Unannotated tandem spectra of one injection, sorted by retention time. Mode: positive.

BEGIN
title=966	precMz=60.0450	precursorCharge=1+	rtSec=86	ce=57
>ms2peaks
- 60.0450 1.00
- 60.0813 0.04
END

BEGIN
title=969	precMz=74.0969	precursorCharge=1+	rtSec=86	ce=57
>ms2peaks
- 56.0501 0.02
- 57.0342 0.01
- 57.0706 0.02
- 58.0657 0.08
- 59.0735 0.04
- 74.0970 1.00
END

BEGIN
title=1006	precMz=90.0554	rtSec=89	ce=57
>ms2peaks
- 72.0814 0.69
- 90.0554 1.00
END

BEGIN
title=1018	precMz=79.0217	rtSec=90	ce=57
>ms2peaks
- 61.0113 0.23
- 62.0191 0.06
- 62.9905 0.04
- 63.9983 1.00
- 79.0217 0.99
END

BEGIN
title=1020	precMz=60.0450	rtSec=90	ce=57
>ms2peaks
- 60.0450 1.00
- 60.0814 0.02
END

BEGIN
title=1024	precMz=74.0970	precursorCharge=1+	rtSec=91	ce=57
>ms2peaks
- 56.0501 0.02
- 57.0705 0.02
- 58.0658 0.08
- 59.0736 0.04
- 74.0970 1.00
END

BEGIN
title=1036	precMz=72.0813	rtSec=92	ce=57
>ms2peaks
- 53.0391 0.05
- 55.0548 1.00
- 56.0501 0.11
- 57.0579 0.44
- 72.0813 0.78
END

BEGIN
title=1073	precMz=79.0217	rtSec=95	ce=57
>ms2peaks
- 61.0113 0.23
- 62.0191 0.07
- 62.9905 0.04
- 63.9983 1.00
- 79.0217 0.94
END

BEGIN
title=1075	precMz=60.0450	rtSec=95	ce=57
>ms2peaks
- 60.0450 1.00
- 60.0813 0.03
END

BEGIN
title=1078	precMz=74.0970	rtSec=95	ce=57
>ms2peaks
- 56.0501 0.02
- 57.0705 0.02
- 58.0658 0.01
- 59.0736 0.01
- 74.0970 1.00
END

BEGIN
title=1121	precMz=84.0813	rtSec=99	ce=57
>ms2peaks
- 56.0500 0.29
- 67.0550 0.05
- 76.9275 0.03
- 84.0813 1.00
END

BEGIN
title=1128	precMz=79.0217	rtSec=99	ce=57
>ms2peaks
- 61.0113 0.23
- 62.0191 0.08
- 62.9905 0.04
- 63.9983 1.00
- 79.0217 0.94
END

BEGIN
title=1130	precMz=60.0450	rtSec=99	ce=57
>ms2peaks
- 60.0450 1.00
- 60.0814 0.07
END

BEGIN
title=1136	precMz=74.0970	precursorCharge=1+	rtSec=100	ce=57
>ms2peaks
- 56.0502 0.02
- 57.0339 0.01
- 57.0705 0.12
- 58.0657 0.01
- 74.0970 1.00
END

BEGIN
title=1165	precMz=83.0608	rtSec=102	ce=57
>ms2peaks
- 55.0548 0.01
- 56.0501 0.10
- 83.0609 1.00
END

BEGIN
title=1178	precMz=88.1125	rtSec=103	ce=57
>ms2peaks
- 50.9147 0.02
- 57.0452 0.03
- 60.0813 0.03
- 60.9019 0.02
- 62.9920 0.02
- 70.0657 0.06
- 88.1126 1.00
END

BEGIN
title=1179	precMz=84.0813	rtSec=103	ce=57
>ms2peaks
- 55.0269 0.02
- 55.0548 0.04
- 56.0501 0.31
- 67.0548 0.04
- 84.0813 1.00
END

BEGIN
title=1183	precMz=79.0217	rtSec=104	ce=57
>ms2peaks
- 61.0113 0.23
- 62.0191 0.07
- 62.9904 0.03
- 63.9983 1.00
- 79.0218 0.98
END

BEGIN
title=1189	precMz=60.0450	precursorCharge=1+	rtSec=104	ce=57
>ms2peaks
- 60.0450 1.00
- 60.0644 0.13
- 60.0814 0.27
END

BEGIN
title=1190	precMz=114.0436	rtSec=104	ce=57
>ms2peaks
- 72.0449 0.15
- 86.0718 1.00
- 104.0821 0.23
END

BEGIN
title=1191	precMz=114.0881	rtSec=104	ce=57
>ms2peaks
- 72.0449 0.16
- 86.0718 1.00
- 104.0824 0.22
END

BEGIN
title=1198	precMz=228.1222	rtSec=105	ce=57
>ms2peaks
- 86.0716 0.03
- 114.0665 1.00
- 115.0704 0.76
END

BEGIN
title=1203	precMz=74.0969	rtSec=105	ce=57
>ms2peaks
- 56.0501 0.02
- 57.0705 0.02
- 74.0970 1.00
END

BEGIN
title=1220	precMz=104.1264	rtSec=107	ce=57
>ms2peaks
- 58.0658 0.23
- 59.0736 0.05
- 60.0814 1.00
END

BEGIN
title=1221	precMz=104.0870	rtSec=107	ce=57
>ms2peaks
- 58.0658 0.21
- 59.0735 0.04
- 60.0814 1.00
END

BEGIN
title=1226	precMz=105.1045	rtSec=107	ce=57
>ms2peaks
- 58.0658 0.14
- 59.0691 0.24
- 60.0814 0.70
- 61.0847 1.00
END

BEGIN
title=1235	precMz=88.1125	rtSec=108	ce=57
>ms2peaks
- 58.0659 0.03
- 60.0812 0.03
- 70.0657 0.10
- 71.0610 0.12
- 88.1126 1.00
END

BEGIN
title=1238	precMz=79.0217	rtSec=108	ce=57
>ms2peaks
- 61.0113 0.23
- 62.0191 0.07
- 62.9905 0.04
- 63.9984 1.00
- 79.0218 0.92
END

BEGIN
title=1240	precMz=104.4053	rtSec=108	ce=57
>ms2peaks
- 58.0657 0.24
- 59.0735 0.05
- 60.0814 1.00
END

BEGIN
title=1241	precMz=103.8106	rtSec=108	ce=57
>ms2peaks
- 58.0658 0.19
- 59.0734 0.05
- 60.0814 1.00
END

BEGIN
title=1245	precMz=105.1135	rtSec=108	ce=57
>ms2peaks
- 58.0658 0.04
- 59.0692 0.05
- 60.0814 0.15
- 61.0847 0.22
- 105.1108 1.00
END

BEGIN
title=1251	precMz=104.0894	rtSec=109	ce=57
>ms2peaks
- 58.0658 0.22
- 59.0736 0.06
- 60.0814 1.00
END

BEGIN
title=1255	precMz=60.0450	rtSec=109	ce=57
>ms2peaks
- 60.0450 1.00
- 60.0643 0.14
- 60.0814 0.33
END

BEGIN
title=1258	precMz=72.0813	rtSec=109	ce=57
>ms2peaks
- 53.0392 0.01
- 55.0548 0.16
- 56.0501 0.02
- 57.0579 0.07
- 72.0813 1.00
END

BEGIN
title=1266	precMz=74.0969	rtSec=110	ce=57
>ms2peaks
- 56.0501 0.03
- 57.0450 0.01
- 57.0705 0.02
- 74.0970 1.00
END

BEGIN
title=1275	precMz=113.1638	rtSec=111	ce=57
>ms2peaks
- 50.0672 0.49
- 68.0501 0.65
- 70.0658 0.73
- 71.9720 0.48
- 72.8904 0.59
- 96.0450 1.00
- 96.0811 0.48
END

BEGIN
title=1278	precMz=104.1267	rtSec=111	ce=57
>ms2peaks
- 58.0658 0.21
- 59.0735 0.05
- 60.0814 1.00
END

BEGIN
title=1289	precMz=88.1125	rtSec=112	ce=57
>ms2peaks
- 53.0392 0.20
- 70.0657 0.13
- 71.0497 0.29
- 88.1125 1.00
END

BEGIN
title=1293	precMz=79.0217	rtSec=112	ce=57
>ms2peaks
- 61.0113 0.25
- 62.0191 0.07
- 62.9905 0.04
- 63.9983 1.00
- 79.0218 0.99
END

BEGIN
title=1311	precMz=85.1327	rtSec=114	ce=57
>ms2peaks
- 68.0499 1.00
END

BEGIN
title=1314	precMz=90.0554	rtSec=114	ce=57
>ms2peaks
- 57.0056 0.22
- 72.0812 1.00
- 90.0552 0.93
END

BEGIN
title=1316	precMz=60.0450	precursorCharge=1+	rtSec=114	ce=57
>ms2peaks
- 60.0450 1.00
- 60.0582 0.18
- 60.0643 0.60
END

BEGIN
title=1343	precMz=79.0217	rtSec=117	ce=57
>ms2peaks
- 61.0112 0.23
- 62.0191 0.06
- 62.9905 0.04
- 63.9983 1.00
- 79.0217 0.95
END

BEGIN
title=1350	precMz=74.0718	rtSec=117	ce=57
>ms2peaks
- 57.0453 1.00
- 74.0718 0.34
END

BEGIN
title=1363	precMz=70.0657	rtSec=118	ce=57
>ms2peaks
- 68.0500 0.02
- 70.0657 1.00
END

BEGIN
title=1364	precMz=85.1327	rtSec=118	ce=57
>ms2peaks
- 56.0499 0.69
- 68.0502 1.00
END

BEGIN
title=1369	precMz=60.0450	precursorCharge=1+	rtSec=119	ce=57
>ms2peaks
- 54.0575 0.01
- 57.8894 0.01
- 60.0450 1.00
END

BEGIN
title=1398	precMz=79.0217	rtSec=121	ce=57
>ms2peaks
- 61.0113 0.24
- 62.0191 0.07
- 62.9906 0.04
- 63.9983 1.00
- 79.0217 0.94
END

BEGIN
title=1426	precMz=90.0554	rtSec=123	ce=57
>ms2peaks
- 72.0813 1.00
- 90.0553 0.17
END

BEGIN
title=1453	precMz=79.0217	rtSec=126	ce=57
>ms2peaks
- 61.0113 0.23
- 62.0191 0.07
- 62.9906 0.04
- 63.9983 1.00
- 79.0217 0.90
END

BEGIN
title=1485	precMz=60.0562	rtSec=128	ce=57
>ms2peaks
- 60.0562 1.00
END

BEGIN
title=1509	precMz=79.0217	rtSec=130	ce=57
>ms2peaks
- 61.0113 0.23
- 62.0191 0.08
- 62.9905 0.04
- 63.9983 1.00
- 79.0217 0.96
END

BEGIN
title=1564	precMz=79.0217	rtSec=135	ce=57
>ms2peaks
- 61.0112 0.22
- 62.0190 0.08
- 62.9905 0.04
- 63.9983 1.00
- 79.0217 0.96
END

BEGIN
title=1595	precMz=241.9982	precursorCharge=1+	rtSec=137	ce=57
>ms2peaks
- 84.0812 0.02
- 85.0400 0.01
- 99.0556 0.01
- 183.1126 0.02
- 241.9981 1.00
END

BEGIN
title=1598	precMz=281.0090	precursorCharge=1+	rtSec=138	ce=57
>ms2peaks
- 70.2499 0.01
- 112.8956 0.01
- 222.8505 0.01
- 281.0092 1.00
END

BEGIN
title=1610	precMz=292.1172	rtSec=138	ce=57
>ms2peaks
- 122.9246 0.04
- 208.0139 1.00
- 268.0615 0.03
- 292.1170 0.87
END

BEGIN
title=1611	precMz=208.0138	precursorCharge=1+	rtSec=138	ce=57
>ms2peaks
- 52.0051 0.01
- 120.0808 0.01
- 121.0841 0.03
- 162.0918 0.02
- 208.0139 1.00
END

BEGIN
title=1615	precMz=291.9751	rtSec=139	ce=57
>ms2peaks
- 122.9247 0.03
- 208.0139 1.00
- 208.0367 0.03
END

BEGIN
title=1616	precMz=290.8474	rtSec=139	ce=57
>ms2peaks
- 122.9248 1.00
- 206.8862 0.13
END

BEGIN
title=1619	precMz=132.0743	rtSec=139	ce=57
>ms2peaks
- 86.0969 1.00
END

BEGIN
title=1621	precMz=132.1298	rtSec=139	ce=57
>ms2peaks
- 86.0970 1.00
END

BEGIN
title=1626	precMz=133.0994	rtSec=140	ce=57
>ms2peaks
- 86.0970 0.22
- 87.1002 1.00
END

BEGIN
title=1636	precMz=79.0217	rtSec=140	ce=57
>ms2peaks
- 61.0112 0.23
- 62.0191 0.07
- 62.9906 0.04
- 63.9983 1.00
- 79.0217 0.92
END

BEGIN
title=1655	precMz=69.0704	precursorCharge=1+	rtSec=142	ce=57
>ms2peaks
- 53.0031 0.49
- 53.0359 0.26
- 53.0392 0.36
- 55.3833 0.33
- 57.3466 0.26
- 69.0706 1.00
END

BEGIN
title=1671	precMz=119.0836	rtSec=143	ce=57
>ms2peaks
- 58.0658 0.71
- 59.0691 1.00
- 59.0734 0.35
- 60.0769 0.55
END

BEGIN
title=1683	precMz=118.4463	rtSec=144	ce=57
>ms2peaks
- 58.0657 1.00
- 59.0736 0.46
END

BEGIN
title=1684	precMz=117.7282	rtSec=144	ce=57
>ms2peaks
- 58.0658 1.00
- 59.0736 0.54
END

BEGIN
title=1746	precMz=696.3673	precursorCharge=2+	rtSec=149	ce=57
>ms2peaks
- 159.0505 0.01
- 160.0349 0.02
- 226.0925 0.04
- 244.1031 0.04
- 270.0822 0.01
- 288.0927 0.06
- 403.2677 0.10
- 422.2141 0.03
- 425.2508 0.01
- 440.2259 0.03
- 484.2170 0.01
- 568.3087 0.02
- 571.3555 0.02
- 696.3668 1.00
END

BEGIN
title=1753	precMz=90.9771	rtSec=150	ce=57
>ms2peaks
- 51.8382 0.62
- 58.1820 0.78
- 62.6892 0.73
- 65.0393 0.67
- 77.2912 0.72
- 90.9771 1.00
END

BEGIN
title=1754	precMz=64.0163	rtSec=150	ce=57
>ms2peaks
- 53.3670 1.00
END

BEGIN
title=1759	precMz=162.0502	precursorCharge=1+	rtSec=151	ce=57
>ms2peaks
- 60.0814 0.01
- 103.0393 0.01
- 162.0502 1.00
END

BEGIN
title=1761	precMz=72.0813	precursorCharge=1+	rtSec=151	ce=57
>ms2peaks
- 53.0392 0.05
- 55.0548 1.00
- 56.0501 0.12
- 57.0579 0.44
- 72.0813 0.64
END

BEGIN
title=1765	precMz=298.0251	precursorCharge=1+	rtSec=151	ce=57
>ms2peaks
- 162.0502 1.00
END

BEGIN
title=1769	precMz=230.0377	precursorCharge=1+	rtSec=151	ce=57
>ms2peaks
- 162.0502 1.00
END

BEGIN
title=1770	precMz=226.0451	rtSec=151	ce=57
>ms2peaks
- 90.9774 0.01
- 117.9879 0.01
- 201.8002 0.01
- 226.0450 1.00
END

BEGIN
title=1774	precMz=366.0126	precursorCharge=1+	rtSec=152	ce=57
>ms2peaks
- 162.0503 1.00
- 230.0368 0.05
- 298.0251 0.14
END

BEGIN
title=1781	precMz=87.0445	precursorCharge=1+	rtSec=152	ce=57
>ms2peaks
- 69.0340 0.01
- 70.0374 0.10
- 87.0445 1.00
END

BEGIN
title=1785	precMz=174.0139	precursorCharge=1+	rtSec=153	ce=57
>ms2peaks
- 70.0654 0.11
- 71.0496 0.03
- 114.0553 0.07
- 174.0138 1.00
END

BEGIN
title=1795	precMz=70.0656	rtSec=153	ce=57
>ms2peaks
- 68.0501 0.02
- 70.0657 1.00
END

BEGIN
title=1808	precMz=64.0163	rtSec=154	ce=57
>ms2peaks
- 56.0060 1.00
- 56.0310 0.98
- 60.7139 0.90
END

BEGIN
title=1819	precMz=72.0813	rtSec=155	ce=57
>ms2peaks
- 53.0392 0.05
- 55.0549 1.00
- 56.0501 0.11
- 57.0579 0.46
- 72.0813 0.70
END

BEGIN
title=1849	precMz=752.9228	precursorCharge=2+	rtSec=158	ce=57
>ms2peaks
- 115.0868 0.12
- 183.1491 0.09
- 215.1391 0.49
- 226.1186 0.20
- 316.1874 0.07
- 340.1617 0.12
- 453.2459 0.15
- 635.3514 0.19
- 636.3358 0.11
- 638.3502 0.11
- 653.3618 0.36
- 852.4827 1.00
- 853.4855 0.11
- 1290.7078 0.10
END

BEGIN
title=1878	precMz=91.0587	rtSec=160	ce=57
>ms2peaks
- 58.0799 0.15
- 67.5851 0.15
- 68.1058 0.19
- 80.6028 0.15
- 87.1329 0.18
- 91.0594 1.00
END

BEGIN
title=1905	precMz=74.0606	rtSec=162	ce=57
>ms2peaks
- 56.0501 1.00
- 57.0341 0.43
- 74.0606 0.75
END

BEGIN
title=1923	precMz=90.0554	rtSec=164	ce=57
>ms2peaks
- 60.4299 0.34
- 74.5155 0.36
- 90.0551 1.00
END

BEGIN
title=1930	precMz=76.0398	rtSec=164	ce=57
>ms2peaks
- 51.6512 0.04
- 52.1934 0.04
- 54.3302 0.05
- 54.7038 0.04
- 59.5885 0.05
- 61.8343 0.05
- 63.9334 0.04
- 63.9511 0.04
- 65.1323 0.04
- 67.6310 0.04
- 68.8466 0.04
- 69.0977 0.04
- 72.0064 0.04
- 76.0399 1.00
END

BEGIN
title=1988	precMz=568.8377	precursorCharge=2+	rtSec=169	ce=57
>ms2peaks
- 84.0449 0.14
- 84.0813 0.20
- 86.0969 0.11
- 115.0869 0.12
- 129.1024 0.11
- 133.0610 0.06
- 198.1238 0.07
- 213.0871 0.10
- 226.1187 0.23
- 230.1136 1.00
- 680.3987 0.10
- 808.4930 0.06
- 907.5614 0.45
- 908.5632 0.12
END

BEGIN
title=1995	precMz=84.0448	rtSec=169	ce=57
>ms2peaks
- 56.0501 0.59
- 84.0449 1.00
END

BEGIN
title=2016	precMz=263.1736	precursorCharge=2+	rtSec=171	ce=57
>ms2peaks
- 69.0705 0.08
- 70.0657 1.00
- 84.0813 0.19
- 86.0969 0.77
- 98.0604 0.04
- 129.1025 0.07
- 130.0866 0.06
- 147.1129 0.10
- 157.1337 0.50
- 171.1133 0.04
- 185.1289 0.09
- 244.1658 0.19
- 341.2187 0.40
- 342.2208 0.03
END

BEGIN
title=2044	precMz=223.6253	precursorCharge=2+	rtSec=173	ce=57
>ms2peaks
- 56.0501 0.51
- 61.0113 0.43
- 70.0657 1.00
- 74.0606 0.17
- 84.0813 0.53
- 104.0532 0.41
- 129.1025 0.18
- 130.0692 0.08
- 130.0862 0.13
- 147.1128 0.12
- 175.0900 0.11
- 199.6239 0.17
- 244.1658 0.21
- 315.2030 0.10
END

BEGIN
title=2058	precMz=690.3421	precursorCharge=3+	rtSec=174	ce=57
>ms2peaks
- 226.1188 0.22
- 235.1191 0.30
- 269.1066 0.31
- 323.1716 0.28
- 331.1615 0.27
- 428.2139 1.00
- 429.2166 0.20
- 682.3511 0.25
- 747.8708 0.44
- 748.3724 0.44
- 748.8755 0.23
- 821.4069 0.78
- 821.9067 0.87
- 822.4063 0.54
END

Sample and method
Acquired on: Thermo Q Exactive HF hybrid Orbitrap
Material: bacterial growth medium
Dose: 20 µM
Run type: medium control
Medium: Brain Heart Infusion
Run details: chromatography: HILIC; ACQUITY UPLC BEH Amide (150 x 2.1mm,1.7um); sample source: bacterial growth media
Dataset: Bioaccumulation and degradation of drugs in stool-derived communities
